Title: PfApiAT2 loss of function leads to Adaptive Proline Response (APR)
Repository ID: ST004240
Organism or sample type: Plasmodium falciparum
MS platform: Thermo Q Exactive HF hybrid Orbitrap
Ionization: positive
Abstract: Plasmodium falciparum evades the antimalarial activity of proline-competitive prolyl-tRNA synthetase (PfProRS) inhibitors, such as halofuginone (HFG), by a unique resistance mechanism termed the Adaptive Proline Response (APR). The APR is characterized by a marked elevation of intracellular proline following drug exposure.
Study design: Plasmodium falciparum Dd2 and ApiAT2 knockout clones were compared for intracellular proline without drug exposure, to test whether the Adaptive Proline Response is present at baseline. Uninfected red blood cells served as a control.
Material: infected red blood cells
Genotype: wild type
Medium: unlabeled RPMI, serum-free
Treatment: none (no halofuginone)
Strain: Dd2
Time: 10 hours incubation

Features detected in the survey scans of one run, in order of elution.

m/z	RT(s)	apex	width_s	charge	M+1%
118.065	219	6.7e5	21	-	-
186.213	219	6.2e5	11	-	-
114.092	219	1.8e6	2	-	-
334.302	219	6.0e5	2	-	-
123.081	219	4.4e5	59	-	-
214.085	219	4.1e5	2	-	-
186.230	220	4.5e5	3	-	-
130.159	221	1.9e6	3	-	-
114.092	221	1.4e6	4	-	-
679.178	223	1.1e6	13	1	25
214.086	223	4.6e5	5	-	-
186.214	224	7.1e5	2	-	-
186.230	224	5.2e5	7	-	-
731.179	225	1.4e6	12	1	40
74.096	225	7.4e5	3	-	-
714.152	225	3.9e5	11	-	-
80.948	225	2.9e5	17	-	-
81.053	225	8.0e5	8	-	-
100.076	225	7.1e5	5	-	-
187.219	225	3.3e5	5	-	-
186.214	227	7.7e5	3	-	-
666.688	227	2.5e5	18	-	-
651.145	228	9.4e5	2	-	-
74.096	228	9.4e5	5	-	-
186.214	228	7.3e5	13	-	-
653.141	228	3.0e5	2	-	-
214.079	229	2.4e5	30	-	-
100.076	229	7.1e5	9	-	-
187.219	229	3.1e5	5	-	-
170.081	230	4.3e5	15	-	-
118.065	230	6.6e5	6	-	-
186.213	232	8.3e5	6	-	-
80.948	232	3.7e5	16	-	-
187.219	232	3.5e5	2	-	-
125.090	232	3.4e5	42	-	-
166.097	232	2.4e5	46	-	-
214.079	233	2.4e5	14	-	-
74.096	233	6.6e5	2	-	-
186.214	234	8.3e5	7	-	-
80.049	236	1.1e6	3	-	-
194.067	237	1.6e6	18	-	-
662.202	237	2.9e5	9	-	-
717.200	238	1.8e6	8	1	44
699.165	238	4.9e5	7	-	-
80.049	239	8.0e5	6	-	-
651.144	239	7.4e5	2	-	-
74.096	239	6.8e5	6	-	-
700.172	239	6.7e5	6	1	32
186.213	240	8.7e5	7	-	-
187.219	240	4.2e5	8	-	-
671.155	241	3.2e5	9	-	-
151.096	242	1.7e6	16	-	-
186.214	242	9.1e5	8	-	-
618.181	242	3.3e5	2	-	-
100.076	242	2.5e5	23	-	-
669.179	243	1.2e6	2	1	40
651.144	243	1.1e6	1	-	-
74.096	243	8.9e5	2	-	-
652.151	243	7.7e5	2	-	-
338.341	243	6.5e5	2	1	20
656.129	243	3.1e5	9	-	-
614.180	243	2.5e5	2	-	-
653.140	243	2.5e5	2	-	-
89.060	243	3.4e5	17	-	-
664.160	243	3.2e5	7	-	-
618.154	244	1.6e6	10	1	42
654.131	244	9.9e5	9	1	44
186.213	245	9.6e5	6	-	-
80.049	245	4.1e5	5	-	-
186.213	247	1.2e6	6	-	-
338.049	247	1.1e6	3	-	-
340.046	247	9.6e5	1	-	-
444.056	247	6.1e5	5	-	-
448.050	247	4.4e5	6	-	-
336.052	247	4.3e5	3	-	-
713.066	247	4.1e5	1	-	-
214.180	247	3.4e5	12	-	-
83.576	247	3.3e5	9	-	-
391.053	247	3.1e5	1	-	-
149.023	247	2.8e5	15	-	-
121.040	247	2.8e5	8	-	-
86.095	247	2.6e5	2	-	-
393.049	247	2.6e5	2	-	-
139.050	247	2.5e5	10	-	-
186.214	248	9.0e5	2	-	-
313.983	248	2.7e5	18	-	-
214.079	248	2.6e5	9	-	-
83.576	249	2.5e5	2	-	-
184.206	250	4.0e5	2	-	-
651.144	251	1.0e6	4	-	-
187.218	251	5.4e5	8	-	-
83.576	251	3.1e5	5	-	-
715.062	252	2.6e5	2	-	-
685.147	253	2.9e5	6	-	-
686.157	253	3.1e5	4	1	51
703.184	254	9.2e5	5	1	41
186.210	254	5.4e5	4	-	-
214.079	254	2.4e5	12	-	-
186.213	255	1.2e6	8	-	-
648.164	255	3.4e5	9	1	46
407.412	255	1.1e6	2	1	29
618.181	255	8.9e5	14	1	13
355.062	255	3.5e5	2	-	-
83.576	255	3.3e5	1	-	-
667.184	255	2.5e5	7	1	50
614.180	256	7.3e5	9	1	40
638.571	256	4.7e5	2	-	-
313.273	256	3.8e5	2	-	-
612.555	256	3.5e5	2	-	-
577.518	256	2.8e5	2	-	-
636.555	256	2.7e5	2	-	-
652.151	256	1.1e6	11	1	30
339.288	256	8.0e5	2	-	-
369.351	256	4.3e5	1	-	-
672.179	256	3.8e5	6	-	-
667.138	256	2.7e5	2	-	-
196.126	257	3.0e5	12	-	-
146.980	258	2.9e5	11	-	-
651.144	258	1.2e6	12	-	-
186.214	258	1.3e6	10	-	-
654.149	258	3.7e5	7	-	-
298.096	259	6.6e5	11	1	14
83.060	259	3.5e5	15	-	-
187.218	260	6.1e5	11	-	-
74.096	260	5.4e5	8	-	-
653.142	261	3.4e5	9	-	-
217.104	261	4.6e5	10	-	-
314.091	261	1.2e6	11	1	14
118.065	261	8.5e5	30	-	-
83.576	261	3.8e5	6	-	-
338.341	263	7.7e5	1	-	-
339.288	263	2.4e5	1	-	-
74.096	263	5.1e5	3	-	-
100.076	265	2.7e5	13	-	-
89.060	265	2.5e5	15	-	-
187.218	265	6.9e5	2	-	-
214.100	266	2.4e5	3	-	-
153.040	266	4.2e5	13	-	-
214.081	266	2.5e5	13	-	-
83.576	267	5.1e5	5	-	-
339.118	267	4.6e5	3	-	-
550.628	267	3.2e5	11	1	53
338.341	269	6.5e5	4	-	-
615.183	269	2.6e5	2	-	-
131.162	270	1.1e6	14	-	-
214.100	271	2.8e5	2	-	-
215.088	271	2.4e5	14	-	-
83.576	272	6.7e5	3	-	-
86.095	272	4.6e5	11	-	-
334.271	272	2.6e5	4	-	-
83.576	273	6.9e5	1	-	-
118.065	273	1.1e6	8	-	-
210.058	273	2.4e5	4	-	-
187.218	273	1.2e6	8	-	-
335.292	273	5.9e5	9	-	-
334.277	273	4.2e5	11	-	-
653.140	273	3.9e5	3	-	-
654.147	273	3.9e5	4	-	-
217.107	273	3.6e5	7	-	-
284.318	273	3.0e5	6	-	-
170.154	274	4.3e5	3	-	-
139.050	274	4.4e5	8	-	-
141.000	275	1.8e6	56	-	-
214.079	275	3.3e5	20	-	-
159.030	275	5.1e5	38	-	-
215.088	275	3.0e5	2	-	-
269.976	275	2.8e5	6	-	-
130.050	276	1.2e6	9	-	-
190.071	276	1.0e6	9	-	-
340.046	276	6.0e5	11	-	-
448.050	276	3.9e5	15	-	-
284.314	276	3.7e5	10	-	-
86.095	276	6.3e5	4	-	-
172.060	276	3.6e5	9	-	-
326.378	276	2.4e5	4	-	-
715.061	276	2.7e5	7	-	-
220.081	277	5.5e5	7	-	-
177.043	277	3.0e5	8	-	-
711.067	277	2.8e5	10	-	-
499.056	277	2.5e5	11	-	-
122.097	277	2.4e5	5	-	-
212.074	278	3.8e5	18	-	-
320.294	278	2.4e5	5	-	-
334.271	278	3.2e5	2	-	-
625.517	278	2.9e5	5	-	-
118.065	279	1.3e6	17	-	-
187.218	279	1.2e6	5	-	-
599.503	279	1.2e6	3	1	54
83.576	279	9.4e5	2	-	-
362.341	279	8.3e5	4	1	25
284.314	279	4.2e5	2	-	-
114.092	279	3.8e5	6	-	-
342.043	279	3.1e5	6	-	-
215.088	279	3.0e5	8	-	-
216.095	279	2.6e5	2	-	-
298.346	279	3.5e5	6	-	-
160.023	279	3.4e5	20	-	-
597.487	279	2.8e5	5	-	-
313.273	279	4.9e5	4	-	-
80.948	280	5.0e5	5	-	-
348.325	280	3.2e5	6	-	-
272.294	280	2.7e5	7	-	-
339.288	280	2.6e5	4	-	-
335.008	280	2.5e5	14	-	-
334.148	280	2.5e5	13	-	-
189.231	280	2.4e5	2	-	-
350.305	280	8.7e5	14	-	-
575.503	280	7.1e5	3	-	-
333.618	281	2.6e5	12	-	-
242.284	281	5.7e5	3	-	-
573.486	281	2.7e5	4	-	-
83.576	281	1.3e6	3	-	-
360.362	281	7.9e5	2	1	21
577.518	281	6.0e5	5	1	55
270.315	281	5.6e5	6	-	-
359.305	281	3.8e5	4	-	-
576.505	281	3.5e5	4	-	-
182.081	281	2.4e5	9	-	-
186.240	282	3.8e5	2	-	-
83.827	282	3.1e5	11	-	-
83.576	283	8.7e5	1	-	-
217.088	283	2.8e5	32	-	-
186.254	283	2.4e5	3	-	-
408.415	283	8.5e5	9	-	-
304.299	284	8.9e5	3	1	25
330.300	284	1.0e6	4	-	-
368.424	284	5.8e5	7	-	-
128.143	284	5.4e5	5	-	-
200.237	284	5.2e5	5	-	-
142.159	284	3.9e5	4	-	-
272.294	284	2.9e5	4	-	-
286.273	285	3.0e5	6	-	-
499.056	285	2.7e5	5	-	-
348.289	285	1.6e6	13	-	-
86.096	285	9.6e5	5	-	-
184.206	285	4.1e5	3	-	-
409.409	286	1.0e6	10	1	44
186.512	286	5.6e5	7	-	-
185.934	286	5.3e5	7	-	-
141.000	286	1.8e6	114	-	-
114.127	286	3.0e5	2	-	-
187.218	286	1.9e6	9	1	21
230.247	287	5.6e5	6	-	-
446.053	287	5.6e5	5	-	-
349.292	287	3.8e5	7	-	-
377.145	287	2.7e5	3	-	-
715.062	287	2.4e5	16	-	-
262.180	287	2.4e5	3	-	-
218.211	287	4.8e5	9	-	-
80.948	287	4.1e5	15	-	-
107.070	287	3.3e5	10	-	-
298.346	287	2.4e5	5	-	-
144.982	287	1.4e6	28	-	-
244.263	287	9.9e5	5	-	-
312.362	287	3.0e5	12	-	-
261.130	287	2.4e5	4	-	-
144.174	288	2.6e5	8	-	-
214.253	288	2.5e5	3	-	-
131.045	288	9.8e5	2	-	-
74.024	288	1.0e6	2	-	-
430.388	288	2.5e5	4	-	-
71.081	288	3.1e5	13	-	-
651.144	289	4.0e5	4	-	-
74.024	289	1.1e6	1	-	-
367.237	289	3.8e5	2	1	29
381.253	289	2.7e5	3	-	-
98.512	289	4.1e5	3	-	-
259.282	290	1.5e6	8	-	-
199.032	290	1.0e6	5	-	-
200.201	290	9.3e5	10	1	14
136.049	290	3.0e5	5	-	-
182.190	290	2.5e5	7	-	-
135.048	290	1.5e6	3	-	-
110.020	290	4.2e5	1	-	-
274.274	290	3.2e5	8	1	23
104.107	290	2.7e5	1	-	-
255.028	290	2.4e5	5	-	-
151.058	290	6.5e5	3	-	-
131.045	290	1.2e6	4	1	7
228.268	290	1.1e6	9	-	-
164.056	291	1.7e6	4	-	-
74.096	292	9.6e5	2	-	-
198.097	292	2.4e5	6	-	-
298.310	292	1.4e6	8	1	22
144.138	292	3.1e5	10	-	-
230.140	293	1.0e6	15	-	-
239.149	293	5.7e5	10	-	-
338.341	293	4.7e5	2	1	20
158.096	293	7.6e5	3	1	12
138.042	293	1.8e6	2	-	-
618.181	293	3.3e5	2	-	-
670.182	293	2.9e5	2	-	-
119.035	294	6.9e5	7	-	-
109.084	294	6.5e5	15	-	-
110.035	294	4.9e5	7	-	-
159.027	294	4.2e5	6	1	13
102.128	295	9.2e5	7	1	8
146.154	295	7.3e5	12	1	11
300.325	295	3.3e5	11	-	-
102.128	297	9.6e5	1	-	-
74.096	297	9.2e5	3	-	-
336.316	297	2.7e5	1	-	-
175.071	297	1.6e6	12	1	9
137.041	297	1.0e6	4	-	-
165.113	297	9.4e5	13	1	10
83.060	297	6.2e5	14	-	-
142.122	297	2.9e5	14	-	-
122.097	297	1.8e6	6	1	9
196.094	297	4.2e5	6	-	-
137.041	298	9.3e5	2	-	-
189.087	298	3.6e5	10	-	-
111.092	298	2.6e5	8	-	-
102.128	298	8.0e5	4	-	-
214.100	298	2.6e5	2	-	-
119.104	300	2.6e5	5	-	-
740.521	300	3.2e5	2	1	52
742.537	300	4.6e5	2	1	50
720.552	300	3.2e5	2	1	42
718.537	301	4.7e5	2	1	41
692.521	301	3.9e5	4	-	-
714.506	301	2.4e5	2	1	49
690.504	301	2.4e5	4	1	40
338.341	301	5.1e5	2	1	23
313.273	301	3.4e5	4	-	-
655.507	301	3.0e5	3	1	58
597.487	302	1.5e6	3	1	41
777.561	302	7.3e5	3	1	46
147.076	302	5.2e5	4	-	-
475.281	302	3.8e5	2	-	-
493.292	302	3.5e5	3	1	29
657.524	302	2.9e5	3	1	38
261.036	302	2.9e5	2	-	-
786.527	302	2.8e5	3	1	30
591.499	302	2.5e5	3	1	50
775.546	302	1.8e6	3	1	48
591.534	302	1.6e6	4	1	48
549.488	302	1.5e6	3	1	41
339.289	302	1.5e6	3	1	25
653.549	302	1.4e6	4	1	44
589.519	302	1.3e6	3	1	39
623.502	302	1.2e6	3	1	49
794.588	302	1.2e6	3	1	45
651.533	302	1.1e6	3	1	51
771.514	302	9.2e5	3	1	38
788.542	302	8.9e5	4	1	48
764.542	302	8.7e5	3	1	49
629.490	302	5.5e5	3	1	39
795.514	302	4.4e5	3	1	55
337.273	302	4.0e5	3	1	30
587.503	302	3.6e5	3	1	36
227.033	302	3.3e5	2	-	-
173.021	302	3.1e5	2	-	-
617.549	302	2.6e5	3	-	-
563.502	302	1.0e6	3	1	39
773.531	302	1.0e6	3	1	49
629.549	302	9.8e5	4	1	46
797.530	302	8.9e5	3	1	54
118.065	302	7.7e5	3	-	-
747.516	302	6.9e5	3	1	42
493.388	302	5.9e5	2	1	36
467.372	302	5.7e5	2	1	34
762.526	302	3.4e5	3	-	-
649.517	302	2.9e5	3	-	-
749.531	303	1.4e6	3	1	42
769.499	303	3.8e5	3	-	-
495.405	303	2.9e5	2	1	41
74.096	303	1.1e6	2	-	-
653.156	303	4.5e5	2	-	-
338.341	303	4.0e5	1	-	-
466.175	304	4.3e5	3	1	18
110.020	304	3.8e5	4	-	-
667.184	304	2.6e5	3	1	38
614.180	304	1.2e6	27	1	37
449.148	304	4.1e5	3	-	-
146.081	304	3.5e5	1	-	-
713.198	305	8.2e5	4	1	43
98.512	305	6.3e5	4	-	-
182.985	305	1.2e6	4	1	5
172.956	305	6.4e5	3	-	-
223.988	305	4.0e5	24	-	-
159.969	305	3.7e5	4	-	-
149.023	305	3.3e5	31	-	-
131.930	305	3.3e5	5	-	-
239.149	305	2.4e5	18	-	-
141.958	305	9.6e5	5	-	-
123.081	305	3.7e5	13	-	-
284.331	306	8.1e5	9	1	22
674.134	306	7.9e5	21	1	43
130.159	306	7.0e5	17	-	-
666.132	306	4.5e5	4	1	57
649.149	306	3.1e5	1	1	48
338.341	306	2.5e5	1	-	-
214.086	306	6.6e5	12	-	-
100.076	307	2.9e5	5	-	-
144.982	309	5.1e5	3	-	-
146.980	309	2.4e5	3	-	-
100.076	309	3.2e5	6	-	-
146.081	309	4.3e5	24	-	-
101.071	310	4.6e5	9	-	-
268.104	310	7.9e5	7	-	-
